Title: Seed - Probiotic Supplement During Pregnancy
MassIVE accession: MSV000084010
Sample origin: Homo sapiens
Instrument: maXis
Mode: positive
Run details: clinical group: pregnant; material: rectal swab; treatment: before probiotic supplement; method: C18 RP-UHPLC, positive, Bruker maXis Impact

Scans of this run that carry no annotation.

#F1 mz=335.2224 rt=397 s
mz,intensity
95.087,11
110.976,9
151.152,5
165.035,5
178.981,5
199.001,6
319.197,100
333.154,11
335.222,25

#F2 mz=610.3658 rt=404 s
mz,intensity
89.061,2
133.088,3
267.160,2
317.212,12
607.434,14
608.022,8
608.356,8
608.436,3
608.692,4
610.363,100

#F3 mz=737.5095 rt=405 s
mz,intensity
89.060,1
133.087,1
144.078,1
291.235,1
365.140,1
451.236,1
705.428,1
735.492,4
737.509,100

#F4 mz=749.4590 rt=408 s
mz,intensity
89.061,1
121.067,1
133.088,2
177.116,1
247.209,1
291.237,1
746.449,2
746.953,1
747.450,1
749.457,100

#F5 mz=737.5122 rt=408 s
mz,intensity
133.089,1
144.079,1
705.430,2
705.934,1
706.435,1
735.433,1
735.935,1
737.512,100

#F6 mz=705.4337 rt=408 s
mz,intensity
89.061,1
133.088,2
177.115,1
247.210,1
291.236,1
365.140,2
702.419,1
702.923,1
703.427,1
705.431,100

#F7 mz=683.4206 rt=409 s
mz,intensity
89.062,1
133.088,2
177.115,1
247.211,1
291.236,1
341.273,1
680.409,2
680.911,1
681.416,1
683.419,100

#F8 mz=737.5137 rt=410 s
mz,intensity
319.200,1
337.212,1
705.436,1
705.934,1
735.437,1
737.513,100

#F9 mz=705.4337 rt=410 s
mz,intensity
89.061,1
121.069,1
133.088,2
177.115,1
365.142,2
661.406,1
702.417,1
702.926,1
703.426,1
705.432,100

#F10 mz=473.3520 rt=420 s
mz,intensity
472.305,1
472.807,1
473.352,100

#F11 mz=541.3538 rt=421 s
mz,intensity
89.061,3
133.088,2
177.114,1
538.345,3
538.846,2
539.350,1
541.353,100

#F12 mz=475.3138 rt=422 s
mz,intensity
89.062,1
133.088,1
472.305,3
472.807,2
473.352,100
475.312,40

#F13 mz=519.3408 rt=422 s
mz,intensity
89.062,1
133.088,1
516.333,3
516.834,2
517.379,100
519.339,95

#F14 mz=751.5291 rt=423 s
mz,intensity
749.512,1
751.528,100

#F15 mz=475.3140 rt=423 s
mz,intensity
89.061,3
133.088,3
472.304,7
472.805,5
473.352,100
475.313,88

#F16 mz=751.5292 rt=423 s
mz,intensity
751.529,100

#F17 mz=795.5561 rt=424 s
mz,intensity
795.556,100

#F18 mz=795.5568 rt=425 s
mz,intensity
795.557,100

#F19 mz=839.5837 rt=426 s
mz,intensity
839.584,100

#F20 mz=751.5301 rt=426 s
mz,intensity
751.530,100

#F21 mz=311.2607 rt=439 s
mz,intensity
83.089,5
95.087,7
105.037,8
109.103,8
149.063,15
177.128,9
189.046,9
311.261,100

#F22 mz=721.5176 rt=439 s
mz,intensity
355.288,1
719.502,1
721.518,100

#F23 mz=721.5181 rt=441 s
mz,intensity
719.497,1
721.517,100

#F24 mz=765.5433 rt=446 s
mz,intensity
765.543,100

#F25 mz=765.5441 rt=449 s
mz,intensity
311.261,1
762.468,1
762.528,1
763.473,1
763.520,1
765.543,100

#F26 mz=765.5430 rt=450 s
mz,intensity
311.262,1
337.114,1
451.271,1
762.495,1
763.481,1
765.543,100

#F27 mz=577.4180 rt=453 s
mz,intensity
81.072,2
157.104,1
379.342,2
397.352,100
398.356,31
399.359,4
415.363,4
416.366,2
575.420,81
577.425,7

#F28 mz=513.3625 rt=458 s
mz,intensity
245.156,11
297.187,18
329.214,10
413.277,12
481.333,20
510.293,16
510.337,20
511.344,100
511.845,19
513.369,81

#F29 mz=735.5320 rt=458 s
mz,intensity
337.107,1
615.432,1
616.432,1
732.498,2
733.428,1
733.509,3
735.531,100

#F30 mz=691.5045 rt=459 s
mz,intensity
395.374,1
688.474,2
689.479,3
691.505,100

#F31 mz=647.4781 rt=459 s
mz,intensity
337.108,2
527.405,1
644.465,1
645.409,2
645.458,3
645.905,1
647.478,100

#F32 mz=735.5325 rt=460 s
mz,intensity
133.089,1
731.503,1
732.508,5
733.508,5
735.532,100

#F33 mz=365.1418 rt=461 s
mz,intensity
107.087,13
348.294,12
363.262,26
363.296,15
365.143,100

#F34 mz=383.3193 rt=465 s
mz,intensity
95.090,2
111.038,3
127.036,3
129.050,3
145.045,4
147.117,2
173.131,2
381.332,15
383.318,100

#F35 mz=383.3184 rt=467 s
mz,intensity
111.039,5
121.101,2
129.050,3
147.120,1
157.103,2
347.294,2
363.323,3
381.289,2
381.334,13
383.318,100

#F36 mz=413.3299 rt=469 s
mz,intensity
95.088,9
121.105,8
157.103,14
171.121,8
295.195,11
313.207,9
393.357,14
394.359,7
411.369,32
413.329,100

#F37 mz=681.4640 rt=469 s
mz,intensity
337.109,3
349.274,9
350.276,5
353.271,44
354.274,7
365.141,6
613.411,2
678.451,5
679.440,11
681.464,100

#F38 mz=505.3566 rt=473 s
mz,intensity
215.094,1
223.148,1
337.170,2
377.201,1
467.339,1
502.334,1
502.385,12
503.344,2
503.391,6
505.357,100

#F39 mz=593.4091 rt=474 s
mz,intensity
395.371,1
411.368,18
412.368,4
465.256,2
551.379,2
590.399,4
590.437,5
591.317,3
591.394,7
593.411,100

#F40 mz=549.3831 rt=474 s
mz,intensity
171.064,1
200.106,1
381.187,1
421.225,1
422.226,1
546.352,2
546.413,2
547.370,13
549.384,100

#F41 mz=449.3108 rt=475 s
mz,intensity
123.118,4
189.172,4
321.247,5
323.257,7
362.261,4
432.317,9
446.368,9
447.312,24
447.404,4
449.308,100

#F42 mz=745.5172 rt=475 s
mz,intensity
184.076,1
213.116,1
365.270,1
449.312,1
631.432,1
741.995,1
742.433,1
742.522,1
743.495,3
745.517,100

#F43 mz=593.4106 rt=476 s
mz,intensity
161.135,1
393.357,6
394.363,3
411.369,14
412.367,4
589.446,2
590.441,26
591.388,8
591.439,8
593.411,100

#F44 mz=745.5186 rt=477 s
mz,intensity
184.078,1
203.054,1
227.132,1
449.305,1
615.430,1
616.441,1
741.952,1
742.516,1
743.498,5
745.517,100

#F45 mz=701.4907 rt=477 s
mz,intensity
319.193,1
423.228,1
583.408,1
631.426,1
697.969,1
698.339,1
698.404,1
698.455,4
699.465,4
701.491,100

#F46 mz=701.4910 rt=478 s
mz,intensity
337.104,1
631.427,1
697.969,1
698.461,4
699.462,5
701.492,100

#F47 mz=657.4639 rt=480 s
mz,intensity
217.108,1
449.314,1
632.054,1
653.949,1
654.448,3
655.295,1
655.372,1
655.448,5
657.463,100

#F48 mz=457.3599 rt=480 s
mz,intensity
119.087,2
133.103,2
135.121,2
149.138,2
159.120,2
203.179,2
421.358,3
439.333,2
439.365,2
457.358,100

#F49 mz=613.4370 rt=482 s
mz,intensity
317.175,1
588.044,1
588.710,1
609.919,2
610.354,2
610.421,2
610.924,1
611.351,1
611.419,4
613.437,100

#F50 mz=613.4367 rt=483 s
mz,intensity
317.174,1
588.038,1
588.384,1
609.910,1
610.352,2
610.427,2
610.915,1
611.351,1
611.422,3
613.437,100

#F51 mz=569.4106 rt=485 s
mz,intensity
189.129,1
368.356,1
399.318,1
566.360,1
567.393,4
569.411,100

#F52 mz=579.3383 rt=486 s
mz,intensity
162.981,7
180.992,52
216.993,19
219.009,8
235.004,29
237.055,10
244.988,26
262.999,100
264.002,10
319.064,14

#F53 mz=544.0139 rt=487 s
mz,intensity
133.104,3
154.098,4
171.109,3
172.100,3
215.132,19
518.316,3
528.426,5
541.412,100
542.413,33
544.013,27

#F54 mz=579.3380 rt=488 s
mz,intensity
162.982,10
180.993,57
216.994,19
219.009,11
235.005,29
244.988,20
262.999,100
264.003,11
319.063,15
449.200,7

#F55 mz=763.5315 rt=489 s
mz,intensity
123.121,1
738.484,1
738.976,1
759.525,1
760.499,19
761.000,15
761.501,7
761.534,6
762.003,2
763.529,100

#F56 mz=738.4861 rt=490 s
mz,intensity
182.120,1
184.077,3
283.267,7
528.434,1
556.466,3
557.470,1
735.486,4
736.413,1
736.486,3
738.484,100

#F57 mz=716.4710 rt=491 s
mz,intensity
89.060,1
133.087,1
135.119,1
184.074,1
283.268,3
401.247,1
713.486,2
714.415,1
714.481,1
716.471,100

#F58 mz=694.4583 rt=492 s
mz,intensity
133.087,1
165.092,1
184.079,1
283.265,1
337.111,1
691.451,3
691.500,3
692.453,2
692.508,2
694.457,100

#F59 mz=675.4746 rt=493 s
mz,intensity
672.443,86
672.945,59
673.449,31
673.949,9
675.475,100

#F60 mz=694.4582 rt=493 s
mz,intensity
127.079,1
166.091,1
177.166,1
337.116,2
399.227,1
428.239,1
691.507,31
692.382,1
692.508,14
694.458,100
